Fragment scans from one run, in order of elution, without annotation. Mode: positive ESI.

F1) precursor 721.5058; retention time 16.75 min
> 33 % | 59.0593 721.5055
≤ 8 % | 171.1015

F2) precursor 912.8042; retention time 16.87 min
> 33 % | 912.8065
≤ 8 % | 313.0259 342.4088 628.5336 725.2626 908.0191

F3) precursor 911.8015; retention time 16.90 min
> 33 % | 911.8011
8–33 % | 605.5428 627.5364 629.5446
≤ 8 % | 132.1001 267.9688 600.5061 629.3652 629.7371 905.9971 906.3093 906.4890 909.3597 909.9604

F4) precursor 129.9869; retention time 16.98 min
> 33 % | 57.0692 70.0277
8–33 % | 103.0629
≤ 8 % | 73.4774

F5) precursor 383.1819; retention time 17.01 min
> 33 % | 129.0680 184.0763
8–33 % | 134.0961

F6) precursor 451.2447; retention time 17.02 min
> 33 % | 451.2430
8–33 % | 421.1321
≤ 8 % | 236.9837 309.1193

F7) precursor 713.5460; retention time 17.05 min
> 33 % | 713.5474
8–33 % | 433.3076
≤ 8 % | 343.9892 529.7146 708.9102 709.7937

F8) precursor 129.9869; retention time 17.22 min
> 33 % | 57.0692 60.0430 74.0951 85.9959

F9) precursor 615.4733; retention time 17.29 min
> 33 % | 615.4691
8–33 % | 129.9858 353.2420
≤ 8 % | 300.2053 421.3072 461.2281 570.4234 611.6231

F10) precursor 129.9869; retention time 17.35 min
> 33 % | 42.0328 57.0697
8–33 % | 53.4173
≤ 8 % | 57.1085

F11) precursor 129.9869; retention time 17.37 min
> 33 % | 85.9968
8–33 % | 41.0383 58.0654

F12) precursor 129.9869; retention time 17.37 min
> 33 % | 42.0330 43.0167 57.0688 60.0628
8–33 % | 72.0625
≤ 8 % | 43.0480

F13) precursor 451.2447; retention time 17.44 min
> 33 % | 129.9869
8–33 % | 85.8162
≤ 8 % | 130.0100 130.0494 130.5741

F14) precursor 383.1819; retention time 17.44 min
> 33 % | 240.0735 307.8458 365.1482

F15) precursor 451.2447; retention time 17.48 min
> 33 % | 85.9988
8–33 % | 58.7947 357.2150 377.6375 389.1218
≤ 8 % | 86.3952

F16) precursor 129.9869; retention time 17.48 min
> 33 % | 43.0366 61.3919 129.9898

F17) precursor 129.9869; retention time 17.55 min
> 33 % | 42.0336 74.0949 85.9956
8–33 % | 112.0409

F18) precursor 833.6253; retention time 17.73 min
> 33 % | 833.6245
8–33 % | 43.0530 553.3870 599.4986 621.4851
≤ 8 % | 90.0422 235.9626 245.1131 531.4088 551.3646 554.0046 554.0947 554.5497 829.0393

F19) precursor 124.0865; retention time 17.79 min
> 33 % | 42.0325 83.0604 124.0859
8–33 % | 66.0334

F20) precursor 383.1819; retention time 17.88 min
> 33 % | 62.2648 184.0734 269.5045 317.6192
8–33 % | 207.6561

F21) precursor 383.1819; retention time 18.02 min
> 33 % | 59.0597 184.0756
8–33 % | 284.0376

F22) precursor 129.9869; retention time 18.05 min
> 33 % | 42.0341 43.0367
8–33 % | 85.8065
≤ 8 % | 42.0637

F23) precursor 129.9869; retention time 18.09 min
> 33 % | 42.0333
8–33 % | 44.2329 120.9991

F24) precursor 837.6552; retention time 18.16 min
> 33 % | 837.6596
8–33 % | 107.0841 263.2390 554.3896 555.4008 557.4135 603.5368 625.5159
≤ 8 % | 194.0385 263.2882 305.2498 553.3912 555.4625 555.7949 555.9354 556.4152 603.8135 604.0087 625.5652 626.4298 626.9662 732.8207 737.5425 769.5842 832.0992 832.1589 834.4733

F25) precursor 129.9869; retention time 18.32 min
> 33 % | 43.0363 59.0603 85.9971

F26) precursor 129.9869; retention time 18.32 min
> 33 % | 42.0328
≤ 8 % | 42.0675

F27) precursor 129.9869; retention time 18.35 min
> 33 % | 85.9974
8–33 % | 59.0584

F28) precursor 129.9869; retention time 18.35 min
> 33 % | 57.0691
8–33 % | 42.0324 128.0240

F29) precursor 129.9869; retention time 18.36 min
> 33 % | 41.0376

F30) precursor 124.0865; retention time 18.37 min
> 33 % | 42.0333

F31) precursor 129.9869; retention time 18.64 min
> 33 % | 41.0383
8–33 % | 42.0388 60.0437

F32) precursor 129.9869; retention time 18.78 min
> 33 % | 42.0327 43.0165 43.0413

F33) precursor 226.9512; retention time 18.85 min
> 33 % | 46.9865 67.0550
8–33 % | 61.9654
≤ 8 % | 47.0148

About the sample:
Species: Aspergillus section Flavi
Mass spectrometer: Agilent Quadrupole Time-of-Flight LC/MS
Medium: Czapek yeast agar (CYA)
Extract: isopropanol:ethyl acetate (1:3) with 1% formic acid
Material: agar culture plugs
Time: 7 days
Project: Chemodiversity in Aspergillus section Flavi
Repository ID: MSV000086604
